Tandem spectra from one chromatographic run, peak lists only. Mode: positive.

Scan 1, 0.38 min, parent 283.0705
283.0723; 100% | 219.0714; 14% |
192.0405; 3% | 230.0472; 3% |
220.0768; 2% | 195.0660; 2% |
170.0400; 1% | 182.0806; 1% |
195.0216; 1% | 138.0945; 1% |
244.0660; 1% | 227.0980; 1%

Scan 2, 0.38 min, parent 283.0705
283.0731; 100% | 219.0771; 71% |
223.1101; 36% | 268.0753; 30% |
269.0964; 26% | 192.0454; 24% |
196.0579; 24% | 222.0830; 24% |
201.0584; 18% | 210.0605; 15% |
248.0936; 14% | 61.0272; 14% |
109.0625; 14% | 265.0717; 12%

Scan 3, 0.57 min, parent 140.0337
122.0212; 100% | 140.0317; 57% |
51.0222; 21% | 94.0261; 19% |
78.0323; 17% | 66.0309; 14% |
55.0151; 10% | 68.0487; 10% |
96.0451; 9% | 123.0232; 8% |
86.0575; 6% | 80.0476; 6% |
85.0376; 6% | 114.0988; 6%

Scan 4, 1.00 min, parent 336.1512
223.0410; 100% | 211.0745; 48% |
268.0546; 46% | 210.0514; 33% |
240.0229; 30% | 265.0911; 26% |
112.0140; 25% | 247.0765; 23% |
168.9870; 23% | 170.0145; 20% |
250.0213; 20% | 164.0428; 15% |
124.0110; 15% | 234.0988; 14%

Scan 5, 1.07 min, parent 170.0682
86.0295; 100% | 69.0273; 42% |
58.0155; 16% | 142.0432; 16% |
153.0264; 16% | 124.0298; 13% |
75.0261; 9% | 97.0191; 8% |
107.0134; 7% | 151.0120; 7% |
112.0054; 6% | 56.9927; 6% |
87.0370; 6% | 126.0062; 6%

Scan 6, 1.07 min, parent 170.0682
68.0210; 100% | 58.0377; 31% |
86.0272; 29% | 69.0239; 13% |
98.0167; 11% | 56.9952; 11% |
70.0383; 10% | 91.0226; 8% |
97.0082; 8% | 54.9908; 7% |
54.0081; 7% | 80.0191; 6% |
87.0366; 5% | 111.9572; 4%

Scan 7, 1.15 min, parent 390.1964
293.1140; 100% | 182.0480; 49% |
86.0699; 48% | 294.1120; 36% |
138.0167; 36% | 327.0956; 28% |
291.0615; 28% | 185.0725; 24% |
261.0528; 23% | 191.0435; 22% |
321.0307; 20% | 275.0283; 18% |
147.0232; 16% | 132.0680; 16%

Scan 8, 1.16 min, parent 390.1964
138.0203; 100% | 163.0512; 79% |
85.0110; 68% | 146.0269; 66% |
293.1100; 59% | 196.0614; 58% |
86.0673; 56% | 70.0369; 41% |
107.0177; 39% | 103.0282; 38% |
233.0708; 33% | 190.0638; 29% |
173.0200; 27% | 232.0346; 26%

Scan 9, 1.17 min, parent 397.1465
326.0917; 100% | 327.0927; 20% |
235.0420; 20% | 229.0341; 18% |
86.0776; 16% | 243.0481; 12% |
212.0300; 11% | 370.0842; 10% |
153.0293; 10% | 253.0466; 9% |
229.1329; 9% | 74.0401; 9% |
275.0916; 8% | 379.1218; 8%

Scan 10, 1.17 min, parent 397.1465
229.0363; 100% | 161.0472; 97% |
211.0260; 83% | 326.0831; 42% |
144.0571; 36% | 189.0397; 35% |
138.0319; 35% | 259.0063; 34% |
118.0432; 33% | 167.0111; 31% |
82.0425; 29% | 86.0778; 25% |
253.0736; 22% | 181.0351; 22%

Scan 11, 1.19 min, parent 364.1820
265.0854; 100% | 247.0710; 57% |
233.0565; 54% | 251.0682; 47% |
239.1034; 38% | 295.1311; 31% |
268.0478; 27% | 140.0398; 23% |
161.0385; 21% | 205.0702; 20% |
252.0673; 18% | 249.1194; 18% |
194.0467; 17% | 319.0803; 16%

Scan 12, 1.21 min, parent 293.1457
196.0583; 100% | 138.0179; 56% |
108.0563; 20% | 265.0862; 20% |
84.9970; 16% | 72.0500; 14% |
153.0258; 14% | 249.0881; 12% |
197.0639; 12% | 70.0357; 10% |
182.0041; 9% | 267.1015; 8% |
225.0044; 7%

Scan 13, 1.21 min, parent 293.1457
196.0581; 100% | 138.0185; 38% |
136.0428; 12% | 86.0625; 11% |
197.0590; 10% | 168.0358; 8% |
157.0246; 7% | 119.0255; 7% |
91.0243; 6% | 215.0410; 6% |
183.0366; 5% | 250.0622; 5% |
128.0769; 4% | 161.0102; 4%

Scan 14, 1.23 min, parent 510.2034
381.1308; 100% | 86.0662; 74% |
335.1164; 73% | 363.1140; 72% |
229.1256; 64% | 331.1420; 59% |
475.6551; 51% | 493.2380; 51% |
396.1550; 50% | 368.1458; 50% |
346.1038; 50% | 137.0515; 50% |
262.1344; 48% | 396.1130; 48%

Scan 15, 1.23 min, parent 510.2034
154.0448; 100% | 298.0141; 83% |
170.0081; 64% | 130.0244; 61% |
381.1233; 58% | 253.1225; 56% |
102.9877; 53% | 186.1331; 53% |
410.1050; 53% | 164.0291; 51% |
282.0614; 48% | 308.0800; 48% |
140.0361; 48% | 455.1624; 47%

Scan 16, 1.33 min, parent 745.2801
745.2823; 100% | 564.2075; 94% |
565.2064; 32% | 536.2082; 17% |
417.1342; 15% | 727.2650; 11% |
537.2129; 8% | 120.0766; 7% |
329.1439; 7% | 728.2680; 6% |
566.2205; 5%

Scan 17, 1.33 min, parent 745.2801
120.0780; 100% | 245.0886; 54% |
302.1095; 34% | 235.1023; 24% |
246.0918; 12% | 417.1381; 10% |
121.0813; 9% | 203.0785; 7% |
371.1312; 7% | 70.0260; 6% |
182.0768; 6% | 127.0458; 6% |
236.1063; 5% | 136.0722; 4%

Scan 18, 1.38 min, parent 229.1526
70.0365; 100% | 120.0467; 29% |
84.0155; 13% | 86.0648; 12% |
72.0527; 9% | 71.0394; 7% |
54.9898; 6% | 121.0511; 4% |
159.0554; 4%

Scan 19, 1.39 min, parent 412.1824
265.0789; 100% | 188.0331; 73% |
299.0665; 43% | 247.0650; 29% |
342.1043; 21% | 86.0659; 16% |
287.0995; 13% | 394.1602; 11% |
189.0353; 11% | 281.0479; 10% |
127.0014; 9% | 128.0694; 9% |
219.0686; 8% | 296.0954; 8%

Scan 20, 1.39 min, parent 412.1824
227.0777; 100% | 265.0752; 88% |
167.0206; 63% | 256.0674; 62% |
151.9776; 49% | 86.0663; 48% |
164.0482; 44% | 226.0497; 44% |
346.1178; 44% | 288.1024; 44% |
151.9935; 43% | 130.0286; 43% |
171.0525; 42% | 116.0359; 42%

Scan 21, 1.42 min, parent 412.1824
412.1793; 100% | 265.1144; 13% |
188.0665; 13% | 327.1367; 12% |
330.1392; 12% | 120.0781; 8% |
215.0842; 7% | 383.1158; 6% |
394.2289; 6% | 369.1761; 6% |
384.1789; 6% | 339.0874; 6% |
283.0981; 5% | 162.0875; 5%

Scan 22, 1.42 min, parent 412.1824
412.1866; 100% | 268.0717; 55% |
86.0932; 46% | 365.1276; 35% |
188.0697; 34% | 233.0805; 33% |
265.1159; 33% | 398.1080; 29% |
267.0984; 28% | 311.1043; 27% |
248.1206; 22% | 269.0818; 22% |
112.0343; 21% | 253.1486; 21%

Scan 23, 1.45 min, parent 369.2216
72.0807; 100% | 100.0175; 96% |
84.0409; 85% | 86.0941; 84% |
114.0877; 78% | 87.0530; 70% |
209.1227; 62% | 61.0088; 61% |
107.0535; 59% | 98.0008; 51% |
120.0802; 51% | 155.0788; 48% |
207.0871; 42% | 92.0534; 42%

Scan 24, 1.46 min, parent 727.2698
681.2474; 100% | 682.2504; 55% |
518.1756; 36% | 245.0559; 23% |
437.1514; 19% | 483.1560; 19% |
519.1763; 18% | 302.0765; 18% |
426.1306; 16% | 380.1258; 14% |
709.2534; 13% | 683.2510; 11% |
274.0821; 10% | 136.0404; 8%

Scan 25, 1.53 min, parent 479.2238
293.1089; 100% | 196.0586; 19% |
86.0647; 17% | 366.1069; 16% |
177.0868; 13% | 294.1086; 13% |
240.0471; 10% | 450.1857; 9% |
120.0417; 9% | 324.0846; 9% |
419.1199; 9% | 307.0677; 9% |
266.0986; 8% | 332.1030; 7%

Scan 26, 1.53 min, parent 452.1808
339.0651; 100% | 380.1790; 75% |
324.1536; 66% | 339.1250; 65% |
251.0963; 60% | 138.0205; 52% |
266.1306; 50% | 326.1250; 45% |
355.1384; 33% | 70.0325; 31% |
289.0801; 30% | 247.9268; 30% |
354.1760; 28% | 334.1125; 24%

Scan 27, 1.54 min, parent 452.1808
86.0648; 100% | 138.0181; 29% |
70.0359; 22% | 339.0704; 22% |
242.0108; 21% | 221.0288; 20% |
95.0562; 19% | 196.0017; 18% |
184.0523; 16% | 108.9938; 15% |
301.0545; 15% | 73.0563; 15% |
92.0129; 15% | 355.1993; 15%

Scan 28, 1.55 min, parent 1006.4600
1006.4650; 100% | 359.2093; 1% |
766.3699; 1% | 666.6982; 1% |
732.1927; 1% | 253.7939; 1% |
358.1367; 1% | 1003.8431; 1% |
589.2937; 1% | 527.2664; 1% |
85.9372; 1%

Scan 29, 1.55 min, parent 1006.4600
1006.4630; 100% | 178.1038; 1% |
446.0173; 1% | 590.2765; 1% |
845.9373; 1% | 934.4666; 1% |
393.2039; 1% | 589.2845; 1%

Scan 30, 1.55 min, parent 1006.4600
1006.4658; 100% | 934.4837; 3% |
978.4805; 1% | 427.2701; 1% |
836.3841; 1% | 843.3927; 1% |
630.3164; 1% | 527.2747; 1% |
769.3947; 1% | 647.1638; 1% |
701.3765; 1% | 360.7383; 1% |
864.3698; 1% | 479.2341; 1%

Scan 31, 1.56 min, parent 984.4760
984.4805; 100% | 353.0556; 4% |
829.8121; 4% | 501.2279; 2% |
558.2538; 2% | 576.2929; 2% |
676.6622; 2% | 198.1091; 2% |
966.4362; 2% | 115.0868; 1% |
576.1331; 1% | 656.2874; 1% |
589.2518; 1% | 278.0798; 1%

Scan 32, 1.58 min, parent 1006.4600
1006.4604; 100% | 480.2795; 3% |
539.2700; 3% | 479.2038; 2% |
589.2747; 2% | 479.2758; 2% |
510.2364; 2% | 930.7078; 2% |
878.3960; 2% | 242.0023; 2% |
521.2664; 1% | 585.3010; 1% |
659.3160; 1% | 481.2408; 1%

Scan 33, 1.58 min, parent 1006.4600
1006.4598; 100% | 479.2350; 7% |
865.3259; 6% | 611.2900; 4% |
562.1983; 3% | 589.2687; 3% |
552.6771; 3% | 374.0464; 3% |
555.1699; 3% | 555.2918; 3% |
361.1621; 3% | 537.2859; 3% |
534.2391; 2% | 480.2722; 2%

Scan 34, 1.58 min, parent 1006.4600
1006.4593; 100% | 516.2411; 13% |
552.2443; 12% | 513.1972; 10% |
969.3527; 8% | 478.2329; 7% |
481.2274; 7% | 176.0538; 6% |
479.2425; 6% | 588.1375; 5% |
844.1779; 4% | 482.1514; 4% |
934.4567; 4% | 345.0586; 4%

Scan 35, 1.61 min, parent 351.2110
351.2119; 100% | 321.0847; 2% |
337.1209; 1% | 241.1327; 1% |
235.1152; 1% | 307.1849; 1% |
315.1695; 1% | 305.1813; 1% |
223.1339; 1% | 300.1175; 1% |
334.2160; 1% | 195.0847; 1% |
337.1837; 1% | 86.0990; 1%

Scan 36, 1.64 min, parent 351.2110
351.2101; 100% | 144.0788; 7% |
196.0895; 3% | 86.0939; 3% |
241.1581; 3% | 253.1889; 3% |
318.1716; 3% | 194.1370; 3% |
269.0939; 3% | 191.1084; 2% |
130.0489; 2% | 120.0761; 2% |
251.0523; 2% | 327.1556; 2%

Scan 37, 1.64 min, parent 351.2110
91.0496; 100% | 86.0946; 78% |
81.0716; 76% | 94.0675; 68% |
69.0696; 65% | 70.0267; 61% |
69.0315; 61% | 191.0870; 57% |
65.0361; 55% | 262.0731; 55% |
170.0595; 54% | 55.0150; 53% |
141.0998; 53% | 98.0219; 53%

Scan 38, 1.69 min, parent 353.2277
159.0326; 100% | 136.9770; 68% |
106.0137; 56% | 147.0495; 53% |
107.0228; 53% | 161.0229; 48% |
179.0352; 39% | 206.0185; 36% |
266.0838; 32% | 83.0379; 31%

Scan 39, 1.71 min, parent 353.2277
353.2284; 100% | 144.0753; 4% |
335.1844; 4% | 86.0978; 3% |
338.2035; 3% | 241.0331; 2% |
291.1895; 2% | 182.1594; 2% |
265.1301; 2% | 213.1191; 2% |
107.0501; 1% | 211.0880; 1% |
257.0946; 1% | 144.1000; 1%

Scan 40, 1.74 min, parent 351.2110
333.1507; 100% | 101.0152; 67% |
83.0388; 54% | 163.0656; 53% |
307.0547; 51% | 308.1157; 45% |
86.0498; 39% | 169.0414; 38% |
210.0867; 38% | 195.0415; 38% |
258.0909; 36% | 105.0219; 36% |
196.0323; 35% | 297.0862; 30%

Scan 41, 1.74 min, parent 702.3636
563.4684; 100% | 564.4661; 30% |
97.0552; 10% | 371.1385; 9% |
190.9973; 7% | 444.0768; 6% |
327.1602; 6% | 528.1266; 6% |
321.1334; 6% | 393.1934; 5% |
475.2092; 5% | 431.1710; 5% |
473.1405; 5% | 456.1750; 4%

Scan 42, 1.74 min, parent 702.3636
563.4619; 100% | 564.4709; 39% |
432.1416; 6% | 173.0586; 6% |
140.0162; 4%

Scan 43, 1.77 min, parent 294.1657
294.1655; 100% | 149.1275; 18% |
170.1257; 14% | 166.0419; 14% |
113.0978; 13% | 278.2193; 11% |
232.0970; 10% | 165.1560; 6% |
91.0541; 6% | 85.0972; 5% |
254.1148; 5% | 181.0844; 5% |
169.0896; 3%

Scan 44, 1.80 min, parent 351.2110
351.2124; 100% | 109.1000; 8% |
238.1028; 7% | 238.1378; 7% |
335.2117; 7% | 141.0348; 6% |
188.1077; 5% | 169.0982; 5% |
111.1196; 5% | 334.2340; 5% |
131.0836; 4% | 158.0831; 4% |
173.1280; 4% | 333.1595; 4%

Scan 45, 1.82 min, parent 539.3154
539.3112; 100% | 211.0906; 84% |
86.0921; 77% | 72.0777; 42% |
351.2112; 42% | 352.2157; 31% |
336.9767; 26% | 451.1671; 23% |
364.1974; 23% | 332.6613; 22% |
196.1253; 22% | 358.1555; 21% |
283.1248; 21% | 429.1977; 20%

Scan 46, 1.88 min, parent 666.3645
538.2044; 100% | 615.8040; 67% |
297.0351; 44% | 171.0379; 43% |
340.0544; 43% | 631.1760; 42% |
438.2431; 41% | 648.3287; 40% |
493.2664; 39% | 393.1222; 38%

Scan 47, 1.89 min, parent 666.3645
538.2032; 100% | 566.2426; 88% |
147.0506; 82% | 340.0561; 76% |
648.3232; 74% | 266.0141; 66% |
494.1760; 57% | 361.1292; 53% |
439.1379; 47% | 215.0091; 43% |
422.1125; 39% | 83.0410; 36% |
378.0800; 33% | 650.3148; 32%

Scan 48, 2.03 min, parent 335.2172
158.0707; 100% | 319.1344; 69% |
128.1252; 59% | 318.2129; 51% |
95.1064; 47% | 109.0223; 37% |
317.2325; 29% | 292.1730; 24% |
282.0848; 21% | 265.1505; 20% |
107.1010; 20% | 205.1278; 18% |
132.1274; 17% | 319.2674; 16%

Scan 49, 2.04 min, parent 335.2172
248.9182; 100% | 294.2103; 73% |
309.6978; 59% | 317.2570; 58% |
211.1557; 57% | 301.2377; 55% |
291.2108; 51% | 317.2308; 47% |
301.2137; 44% | 281.0997; 30% |
300.1528; 30%

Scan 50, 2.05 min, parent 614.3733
405.2563; 100% | 447.2866; 97% |
614.3813; 91% | 274.1684; 90% |
256.1467; 80% | 483.2910; 71% |
231.1940; 71% | 366.2341; 68% |
391.2210; 66% | 159.1292; 66% |
203.1339; 65% | 59.0655; 61% |
384.2278; 57% | 283.2180; 56%

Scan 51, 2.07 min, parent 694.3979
694.4024; 100% | 453.1956; 1% |
678.3987; 1% | 504.2371; 1% |
678.4285; 1% | 408.2243; 1% |
462.2315; 1%

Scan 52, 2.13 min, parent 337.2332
337.2330; 100% | 95.0828; 8% |
71.0456; 7% | 253.0854; 5% |
207.1199; 4% | 235.1698; 4% |
83.0834; 3% | 72.0777; 3% |
294.2763; 2% | 123.0755; 1% |
283.0903; 1% | 323.1998; 1%

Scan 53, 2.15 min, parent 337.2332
337.2307; 100% | 209.0773; 12% |
322.3417; 8% | 137.0942; 8% |
197.1280; 8% | 99.1172; 7% |
114.0570; 6% | 157.0918; 5% |
210.9508; 5% | 225.0886; 5% |
95.0797; 5% | 240.2737; 4% |
83.0916; 4% | 72.0750; 4%

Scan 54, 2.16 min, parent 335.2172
335.2199; 100% | 319.1774; 1%

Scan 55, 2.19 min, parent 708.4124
708.4141; 100% | 552.2460; 3% |
439.1664; 2% | 549.3204; 2% |
395.1483; 2% | 691.3917; 1% |
664.3702; 1% | 120.9780; 1% |
393.2475; 1% | 706.1011; 1% |
552.3068; 1% | 704.1273; 1% |
490.2197; 1% | 704.3017; 1%

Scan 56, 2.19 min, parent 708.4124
708.4199; 100% | 552.2693; 43% |
595.3282; 42% | 553.2616; 33% |
509.2319; 23% | 439.1743; 22% |
478.2444; 20% | 534.2624; 20% |
393.1741; 19% | 340.1076; 18% |
496.2632; 18% | 85.0978; 18% |
577.3143; 17% | 421.1754; 17%

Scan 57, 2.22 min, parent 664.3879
664.3927; 100%

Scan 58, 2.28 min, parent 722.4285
722.4316; 100% | 679.3974; 13% |
678.4020; 10% | 692.3438; 10% |
568.2975; 8% | 662.3563; 7% |
280.1729; 6% | 566.2724; 6% |
278.0808; 4% | 649.3826; 4% |
686.4614; 3% | 274.9762; 3% |
566.3373; 3% | 678.3333; 3%

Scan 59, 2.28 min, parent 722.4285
722.4252; 100% | 566.2793; 46% |
315.6736; 25% | 453.2050; 19% |
272.1777; 16% | 567.2806; 15% |
394.1184; 14% | 486.2800; 14% |
609.3480; 13% | 549.2654; 13% |
471.2713; 12% | 120.9666; 12% |
86.0965; 11% | 548.2680; 10%

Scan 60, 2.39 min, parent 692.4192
692.4235; 100% | 579.3305; 1%

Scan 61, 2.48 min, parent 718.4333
718.4428; 100% | 605.3560; 43% |
606.3497; 17% | 488.2749; 13% |
506.2889; 11% | 675.4120; 9% |
89.0598; 9% | 701.4202; 9% |
310.1396; 7% | 700.4384; 7% |
341.1116; 6% | 700.4091; 6% |
507.2876; 6% | 341.1992; 5%

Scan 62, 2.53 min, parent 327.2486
310.3298; 100% | 133.1044; 90% |
311.3295; 24% | 225.2388; 13% |
313.2794; 11% | 325.1397; 11%

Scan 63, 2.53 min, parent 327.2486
310.3297; 100% | 311.3311; 31% |
57.0852; 19% | 212.2624; 16% |
268.3251; 14% | 312.3369; 12% |
239.2031; 7%

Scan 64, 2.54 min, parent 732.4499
619.3834; 100% | 506.3022; 51%

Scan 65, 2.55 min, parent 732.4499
732.4564; 100% | 619.3611; 1%

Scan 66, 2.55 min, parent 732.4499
732.4536; 100% | 619.3693; 31% |
620.3733; 13% | 506.2831; 11% |
507.2785; 4% | 441.2298; 3% |
714.4347; 3% | 601.3480; 2% |
715.4396; 2% | 670.4125; 2% |
688.4320; 2% | 621.3731; 2% |
419.2493; 2% | 241.1182; 2%

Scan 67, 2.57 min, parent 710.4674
710.4698; 100% | 419.2454; 35% |
332.2078; 34% | 692.4479; 26% |
270.1411; 23% | 420.2446; 22% |
579.3753; 22% | 692.4945; 19% |
580.3734; 15% | 561.3595; 15% |
379.2608; 14% | 351.2601; 12% |
467.2819; 9% | 430.2648; 8%

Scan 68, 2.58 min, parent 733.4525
733.4584; 100% | 701.0379; 1% |
485.3092; 1%

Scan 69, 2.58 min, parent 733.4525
733.4575; 100% | 355.2041; 5% |
495.3706; 3% | 506.2710; 2% |
548.1541; 2% | 317.0909; 2% |
730.2595; 1%

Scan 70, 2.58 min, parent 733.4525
733.4547; 100% | 506.2746; 15% |
620.3759; 14% | 165.0886; 7% |
622.3553; 7% | 116.0687; 6% |
621.3641; 6% | 354.1110; 6% |
621.3906; 6% | 623.3225; 6% |
619.3915; 5% | 329.1566; 5% |
398.2118; 5% | 57.0314; 5%

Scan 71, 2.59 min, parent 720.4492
720.4555; 100% | 508.2947; 1% |
607.3968; 1% | 607.3694; 1% |
490.2899; 1%

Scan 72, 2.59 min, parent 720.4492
720.4517; 100% | 607.3667; 28% |
508.2985; 8% | 608.3711; 8% |
423.2065; 4% | 509.2978; 4% |
563.3419; 3% | 589.3689; 3% |
340.1803; 3% | 490.2985; 2% |
427.2191; 2% | 510.3049; 2% |
444.2698; 2% | 704.4441; 2%

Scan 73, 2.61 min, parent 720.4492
720.4545; 100% | 607.3719; 5% |
656.2616; 4% | 227.1023; 3% |
704.4213; 3% | 198.8855; 2% |
691.4251; 2% | 462.2820; 2% |
638.4361; 2% | 717.2924; 1% |
702.4674; 1% | 716.8851; 1% |
280.1554; 1% | 717.3480; 1%

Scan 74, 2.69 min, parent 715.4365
715.4395; 100% | 445.9832; 1% |
647.3105; 1% | 685.4022; 1% |
656.6584; 1%

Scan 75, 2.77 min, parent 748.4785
748.4829; 100% | 167.9850; 2% |
415.2261; 2% | 185.9934; 2% |
585.4326; 2% | 480.2365; 2% |
702.2668; 1% | 301.2195; 1% |
583.4430; 1% | 744.0453; 1%

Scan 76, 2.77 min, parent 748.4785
748.4846; 100% | 492.2338; 4% |
375.2792; 3% | 699.3926; 3% |
411.2628; 3% | 428.2137; 3% |
437.2038; 3% | 691.3759; 3% |
176.9908; 2% | 184.0669; 2% |
313.2039; 2% | 433.1943; 2% |
705.4500; 2% | 593.8793; 2%

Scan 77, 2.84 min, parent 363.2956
363.2962; 100% | 350.3445; 3% |
241.1388; 3% | 296.1599; 2% |
252.1788; 2%

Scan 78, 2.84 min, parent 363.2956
363.2949; 100% | 121.0960; 10% |
101.0202; 10% | 292.2996; 10% |
103.0836; 7% | 273.0696; 6% |
139.0446; 5% | 238.1883; 5% |
143.1300; 3% | 318.1541; 1%

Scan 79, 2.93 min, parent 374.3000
374.3020; 100% | 218.1285; 5% |
312.3256; 2% | 139.0405; 2% |
126.1324; 2%

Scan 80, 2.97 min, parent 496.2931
496.2954; 100% | 493.1341; 1%

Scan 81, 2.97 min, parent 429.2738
429.2728; 100% | 158.9711; 5% |
199.1726; 3% | 290.1153; 1%

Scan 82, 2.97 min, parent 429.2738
429.2776; 100% | 311.2965; 3% |
303.1473; 3% | 262.2050; 2% |
427.4558; 2%

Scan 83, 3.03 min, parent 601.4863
601.4924; 100% | 373.2982; 5% |
571.3620; 5% | 378.3214; 4% |
468.3894; 3% | 465.3816; 3% |
54.0135; 3% | 345.2591; 1%

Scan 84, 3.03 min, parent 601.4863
345.2507; 100% | 601.4861; 98% |
373.2808; 87% | 374.2797; 45% |
137.0660; 36% | 309.2860; 26% |
151.1064; 23% | 329.2355; 20% |
117.0810; 17% | 346.2420; 17% |
256.2706; 17% | 185.1334; 15% |
335.2973; 14% | 274.2651; 11%

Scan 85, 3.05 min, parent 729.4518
729.4572; 100% | 685.0159; 2% |
527.7867; 1% | 627.9259; 1% |
726.4388; 1% | 469.2934; 1% |
727.2838; 1% | 673.6808; 1%

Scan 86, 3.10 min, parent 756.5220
756.5268; 100% | 671.4506; 4% |
690.4571; 4% | 717.8519; 3% |
689.4525; 3% | 672.4455; 3% |
288.6932; 3% | 349.2425; 3% |
708.4691; 2% | 185.1134; 2% |
461.3163; 2% | 489.4827; 2% |
709.4774; 2% | 491.3350; 2%

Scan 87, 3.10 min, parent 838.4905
838.5010; 100% | 173.1167; 9% |
83.0824; 8% | 71.9792; 7% |
402.1853; 7% | 218.1899; 6% |
402.1586; 5% | 650.3918; 5% |
444.3352; 4% | 621.3237; 4% |
522.8830; 4% | 328.1499; 4% |
323.1890; 2% | 620.9958; 2%

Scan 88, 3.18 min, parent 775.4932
775.5000; 100% | 743.4583; 1%

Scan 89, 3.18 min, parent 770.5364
770.5408; 100% | 689.4601; 9% |
671.4449; 3% | 721.4802; 2% |
185.1146; 2% | 690.4657; 2% |
635.4447; 1% | 461.3165; 1% |
263.1637; 1% | 448.3080; 1% |
167.1043; 1% | 672.4657; 1% |
107.0832; 1% | 691.4868; 1%

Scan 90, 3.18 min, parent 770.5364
770.5414; 100% | 689.4647; 67% |
671.4471; 56% | 690.4617; 44% |
672.4558; 30% | 721.4803; 25% |
461.3248; 13% | 691.4608; 12% |
185.1190; 10% | 691.4898; 10% |
447.3026; 9% | 653.4440; 9% |
125.0939; 8% | 149.0931; 8%

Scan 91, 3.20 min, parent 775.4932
775.4971; 100% | 72.0114; 13% |
427.2485; 12% | 336.2156; 5% |
646.7709; 5% | 257.2186; 4%

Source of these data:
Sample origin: Antarctic bacteria
MS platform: Agilent QTOF
Preparation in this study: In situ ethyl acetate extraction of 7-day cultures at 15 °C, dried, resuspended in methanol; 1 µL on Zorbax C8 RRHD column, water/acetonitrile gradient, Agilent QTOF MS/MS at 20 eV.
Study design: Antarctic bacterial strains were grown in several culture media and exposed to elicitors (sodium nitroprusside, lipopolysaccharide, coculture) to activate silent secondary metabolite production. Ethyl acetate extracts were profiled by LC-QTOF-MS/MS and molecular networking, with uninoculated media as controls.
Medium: YEME
Treatment: sodium nitroprusside (SNP)
Study: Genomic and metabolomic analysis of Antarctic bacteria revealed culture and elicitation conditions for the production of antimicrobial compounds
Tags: Metabolome, Antarctic, Bacteria
